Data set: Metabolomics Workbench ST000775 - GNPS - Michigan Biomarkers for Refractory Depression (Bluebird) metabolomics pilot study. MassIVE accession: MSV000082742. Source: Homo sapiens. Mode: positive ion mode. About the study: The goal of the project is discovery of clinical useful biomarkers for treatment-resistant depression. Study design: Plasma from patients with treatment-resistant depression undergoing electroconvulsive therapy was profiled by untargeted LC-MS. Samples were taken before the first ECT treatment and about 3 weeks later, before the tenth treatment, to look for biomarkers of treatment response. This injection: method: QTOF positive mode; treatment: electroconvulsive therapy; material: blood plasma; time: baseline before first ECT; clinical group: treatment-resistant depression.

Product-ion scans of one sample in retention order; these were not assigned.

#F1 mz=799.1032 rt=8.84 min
M/Z:
217.018,393.036,411.048,587.057,605.073,781.084,799.103
Int.:
64,3,100,8,28,3,17

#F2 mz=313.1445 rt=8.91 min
M/Z:
91.056,116.973,119.090,149.024,205.079,205.095,295.083,295.225,313.148
Int.:
65,3,7,100,10,14,7,7,12

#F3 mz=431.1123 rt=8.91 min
M/Z:
116.969,134.980,195.036,237.083,431.110
Int.:
17,4,73,100,9

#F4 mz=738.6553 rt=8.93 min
M/Z:
264.268,265.272,580.528,615.623,621.631,632.636,633.635,639.641,650.646,651.649,672.630,694.607,703.582
Int.:
21,10,6,9,4,14,100,16,4,36,4,5,5

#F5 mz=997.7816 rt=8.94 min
M/Z:
389.055,429.372,430.377,445.366,488.436,503.414,504.431,803.663,937.577,939.686,980.779,997.783
Int.:
3,83,10,31,5,3,5,3,4,3,3,100

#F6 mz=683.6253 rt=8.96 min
M/Z:
59.065,135.116,195.039,258.221,265.276,282.282,300.292,319.307,355.068,367.328,367.353,368.343,382.313,383.308,384.308,384.329,385.348,385.373,386.350,409.320,409.339,410.330,412.359,550.495,553.336,554.325,578.523,579.511,647.634,647.675,648.574,648.616,648.688,665.666,666.443,666.489
Int.:
12,4,5,4,6,9,9,5,3,8,7,19,4,39,15,16,35,6,61,12,16,33,9,9,12,5,62,7,8,4,4,10,4,100,26,22

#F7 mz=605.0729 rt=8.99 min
M/Z:
217.018,411.045
Int.:
100,89

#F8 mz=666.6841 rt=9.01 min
M/Z:
59.063,151.149,195.044,237.081,264.270,265.274,278.276,279.290,280.297,298.297,298.316,313.280,369.351,371.374,551.499,575.503,590.600,608.631,608.656,630.634,631.562,648.648,648.683,648.717,649.635,656.660,664.557,666.680
Int.:
12,1,1,1,1,1,1,1,1,1,1,3,6,1,3,1,1,2,1,2,7,11,2,1,1,1,2,100

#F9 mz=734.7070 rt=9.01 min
M/Z:
59.063,100.111,184.072,268.297,286.306,337.277,356.966,356.991,435.345,437.361,463.363,463.372,463.391,573.481,601.514,609.264,617.615,617.653,634.622,634.645,634.674,635.644,635.679,658.636,674.612,676.655,699.593,717.633,732.181,734.710
Int.:
6,1,9,2,1,1,1,1,5,1,1,2,2,2,2,3,3,7,2,1,1,21,3,3,4,3,6,1,2,100

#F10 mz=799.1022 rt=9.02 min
M/Z:
217.019,411.046,587.058,605.076,799.105
Int.:
59,100,6,30,15

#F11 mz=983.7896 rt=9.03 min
M/Z:
289.284,427.355,429.375,445.365,463.375,503.419,672.623,789.633,907.738,907.785,923.560,923.678,983.797
Int.:
3,4,36,100,3,16,9,4,4,3,6,3,95

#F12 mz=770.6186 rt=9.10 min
M/Z:
161.134,184.073,310.315,469.366,473.358,497.375,499.380,501.395,525.388,525.451,527.408,547.469,549.489,551.510,565.520,629.542,686.595,686.643,687.664,688.601,688.646,705.460,708.620,708.655,710.614,711.526,712.376,712.389,712.648,735.465,735.634,753.516,753.583,753.680,768.164,770.618
Int.:
2,7,1,1,2,1,6,1,3,1,2,18,1,1,2,2,1,6,1,2,11,2,15,3,1,1,2,2,1,1,1,2,1,2,1,100

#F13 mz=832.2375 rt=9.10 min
M/Z:
147.065,184.074,207.035,221.086,267.000,281.052,295.104,341.022,355.070,400.983,415.040,429.085,489.051,503.105,577.124,649.516,772.595,772.623,773.509,832.236
Int.:
1,1,1,4,2,6,1,3,23,1,3,4,1,4,2,1,1,1,1,100

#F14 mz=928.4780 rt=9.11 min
M/Z:
59.063,593.245,831.542,843.409,869.616,870.422,901.469,925.506,928.475
Int.:
2,1,1,3,1,5,14,1,100

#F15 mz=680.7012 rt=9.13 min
M/Z:
59.063,369.349,383.137,427.014,439.204,495.263,551.328,607.385,621.031,622.652,645.562,662.666,663.448,680.698
Int.:
9,22,4,5,7,29,23,31,7,5,12,3,100,70

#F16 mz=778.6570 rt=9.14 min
M/Z:
164.987,193.015,221.047,237.042,473.328,491.338,507.329,547.460,577.500,577.515,661.658,679.678,725.593,725.634,743.620,760.629,761.612,761.645,761.682,778.656
Int.:
3,4,19,5,23,4,3,3,4,7,6,4,6,3,83,3,7,11,3,100

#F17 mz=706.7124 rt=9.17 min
M/Z:
59.064,135.113,161.136,175.150,184.076,215.184,217.203,233.229,303.223,339.287,367.337,369.351,383.316,385.340,407.352,409.399,435.391,542.855,591.592,629.537,647.522,671.583,671.611,688.626,689.596,689.695,706.721
Int.:
11,4,3,3,6,4,4,3,2,24,14,75,4,44,17,3,4,2,8,16,4,42,17,4,6,6,100

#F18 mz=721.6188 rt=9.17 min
M/Z:
59.064,268.301,286.304,365.321,397.274,451.222,580.532,580.562,604.631,622.607,622.645,634.660,653.688,686.603,703.525,704.540,719.316,721.626
Int.:
12,16,8,5,3,18,12,6,17,5,100,14,3,3,3,3,3,27

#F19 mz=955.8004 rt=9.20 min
M/Z:
59.066,184.074,195.035,578.516,603.513,637.485,655.475,657.516,685.576,759.614,760.588,761.583,761.632,848.566,851.600,879.726,895.437,895.494,895.553,895.593,895.654,896.645,897.702,897.806,920.743,920.801,937.759,938.751,938.787,952.695,955.796
Int.:
2,6,1,1,1,1,1,1,1,1,3,15,3,2,1,1,1,1,1,1,2,1,1,1,1,1,1,1,1,1,100

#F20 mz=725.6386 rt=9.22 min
M/Z:
59.063,60.067,195.035,361.270,362.271,365.261,369.346,370.353,480.401,531.282,531.319,542.484,621.039,628.480,646.600,665.448,666.488,690.635,708.496,708.544,723.382,725.634
Int.:
16,1,2,1,1,1,1,1,1,1,2,2,2,1,1,1,7,1,1,1,1,100

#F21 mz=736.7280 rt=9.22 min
M/Z:
59.063,100.113,179.001,194.997,349.208,350.220,367.221,368.226,369.348,431.283,433.267,439.379,449.288,449.316,452.408,465.388,479.406,493.426,505.437,519.436,536.491,536.515,547.481,575.505,637.678,649.656,660.664,678.663,683.590,701.570,718.633,718.713,719.521,719.591,734.371,736.727
Int.:
9,1,8,2,2,3,6,3,2,13,1,1,3,1,2,6,1,1,2,3,3,2,2,1,2,3,3,3,2,31,1,3,9,10,2,100

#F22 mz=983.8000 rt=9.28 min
M/Z:
165.088,184.072,195.034,429.369,430.372,445.368,565.494,575.500,589.457,640.599,788.599,789.588,789.619,863.580,879.566,901.637,907.718,923.533,923.570,923.631,930.620,948.768,965.766,983.794
Int.:
2,7,7,59,8,32,2,2,4,3,7,8,22,2,4,2,2,4,3,5,2,3,6,100

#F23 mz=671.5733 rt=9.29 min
M/Z:
135.117,147.116,161.131,175.145,243.212,259.251,287.275,303.233,367.334,369.351,636.596,671.570
Int.:
4,3,6,3,3,5,3,8,7,100,19,65

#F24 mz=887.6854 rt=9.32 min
M/Z:
59.063,184.069,195.037,277.213,573.478,574.471,574.496,575.500,576.501,587.464,588.457,588.477,589.482,590.485,602.526,603.529,604.535,613.479,614.482,616.482,680.622,827.597,870.726,887.679
Int.:
2,2,3,4,2,2,2,4,9,5,5,3,7,11,5,2,4,8,21,2,2,4,55,100

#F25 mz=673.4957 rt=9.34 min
M/Z:
358.343,370.371,638.614
Int.:
16,5,100

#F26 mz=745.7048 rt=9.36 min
M/Z:
70.070,88.077,184.074,604.541,667.494,680.569,680.648,685.558,687.556,745.705
Int.:
2,30,4,4,1,2,1,1,2,100

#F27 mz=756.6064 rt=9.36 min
M/Z:
100.114,184.072,337.243,355.245,355.260,397.295,416.306,696.584,756.605
Int.:
2,3,20,1,2,2,2,30,100

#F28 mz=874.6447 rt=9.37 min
M/Z:
217.018,680.618,874.645
Int.:
47,95,100

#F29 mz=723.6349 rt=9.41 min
M/Z:
59.063,268.298,339.293,340.294,424.387,608.565,618.649,636.665,663.455,664.485,688.630,706.498,721.340,723.638
Int.:
10,1,1,1,1,3,1,8,2,1,3,2,1,100

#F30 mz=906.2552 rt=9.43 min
M/Z:
147.064,207.033,221.083,266.996,281.052,295.102,341.016,355.071,415.043,429.087,489.060,503.103,577.118,712.570,889.194,889.245,906.255
Int.:
1,2,4,1,4,2,5,12,1,17,1,2,1,1,1,2,100

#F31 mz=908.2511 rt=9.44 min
M/Z:
221.088,222.086,281.048,283.050,295.103,341.020,355.068,356.081,357.070,417.032,429.086,430.089,431.087,505.111,573.476,597.484,599.501,601.512,611.460,714.678,857.800,873.712,890.724,891.702,908.254
Int.:
2,2,2,1,1,3,6,2,4,1,6,4,7,2,2,20,26,4,2,2,1,1,1,12,100

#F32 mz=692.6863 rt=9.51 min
M/Z:
264.267,278.282,292.301,310.316,320.336,369.347,656.650,656.677,674.675,692.687
Int.:
11,7,12,4,4,3,6,8,100,27

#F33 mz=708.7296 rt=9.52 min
M/Z:
59.063,59.076,137.132,159.118,257.233,295.229,313.274,367.338,369.355,369.382,370.349,393.337,409.322,411.352,411.377,435.385,593.584,663.543,673.606,673.662,690.638,691.454,691.597,691.616,708.730
Int.:
9,2,1,1,2,1,1,2,24,1,2,4,1,6,2,1,2,2,11,2,3,3,2,2,100

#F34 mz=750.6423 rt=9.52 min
M/Z:
59.063,88.076,203.174,369.341,451.379,453.397,477.388,479.410,491.408,491.427,493.414,493.436,505.427,507.429,507.455,521.461,522.512,533.457,535.454,540.532,549.488,563.499,577.512,609.513,625.993,633.663,651.646,651.675,663.455,692.694,715.585,715.607,715.645,732.700,732.717,750.643
Int.:
2,3,1,1,2,4,3,5,1,2,1,1,4,1,4,1,2,2,3,1,15,2,2,1,1,2,1,7,1,1,4,1,2,1,2,100

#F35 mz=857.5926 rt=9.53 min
M/Z:
59.063,116.969,184.073,195.037,663.555,737.463,758.565,761.485,762.504,762.546,774.544,791.569,792.555,795.383,797.436,797.465,797.494,797.613,822.600,839.765,840.687,854.977
Int.:
5,6,6,100,12,4,4,4,21,3,27,5,20,3,7,5,6,11,10,5,3,5

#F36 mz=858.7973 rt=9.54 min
M/Z:
184.075,195.037,313.279,545.458,547.469,549.481,571.464,573.488,575.501,599.501,763.496,793.536,823.656,823.694,841.694
Int.:
4,10,4,3,100,88,4,5,35,5,4,3,3,3,34

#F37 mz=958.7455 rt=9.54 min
M/Z:
303.264,337.285,339.300,381.304,430.372,547.440,547.468,549.484,599.510,613.478,623.524,637.489,647.504,649.500,649.531,661.480,671.532,673.508,796.802,895.523,923.778,941.682,941.721,958.749
Int.:
1,1,2,1,3,2,3,2,5,3,8,5,28,4,11,4,1,1,2,2,7,4,9,100

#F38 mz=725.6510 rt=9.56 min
M/Z:
59.063,100.116,116.965,195.038,325.302,326.312,326.330,361.284,362.279,435.001,439.378,441.414,469.350,531.285,542.478,559.956,609.405,619.949,628.472,643.543,666.475,666.500,666.529,707.702,707.754,708.475,708.537,708.624
Int.:
100,12,6,40,40,5,16,11,8,18,6,31,13,14,72,21,14,7,7,52,71,30,38,55,23,23,39,31

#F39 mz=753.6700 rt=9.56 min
M/Z:
59.063,195.038,324.335,361.272,362.280,369.370,454.363,481.394,482.424,551.513,559.592,693.527,693.997,694.503,694.530,735.710,736.424,753.662
Int.:
8,1,1,1,4,1,1,2,1,1,1,1,2,2,1,2,1,100

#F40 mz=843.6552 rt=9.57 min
M/Z:
59.063,184.074,195.035,397.302,411.312,426.335,504.511,522.522,523.460,523.482,524.473,528.518,538.482,540.524,541.437,544.465,546.453,547.468,548.464,552.530,563.400,572.475,783.582,785.572,785.597,785.621,808.744,809.591,825.611,826.657,826.693,826.767,840.884,840.996,841.055,843.644
Int.:
1,1,1,1,1,2,1,6,1,1,3,1,1,1,1,1,1,1,1,1,1,1,1,1,2,2,5,1,1,1,1,15,1,1,1,100
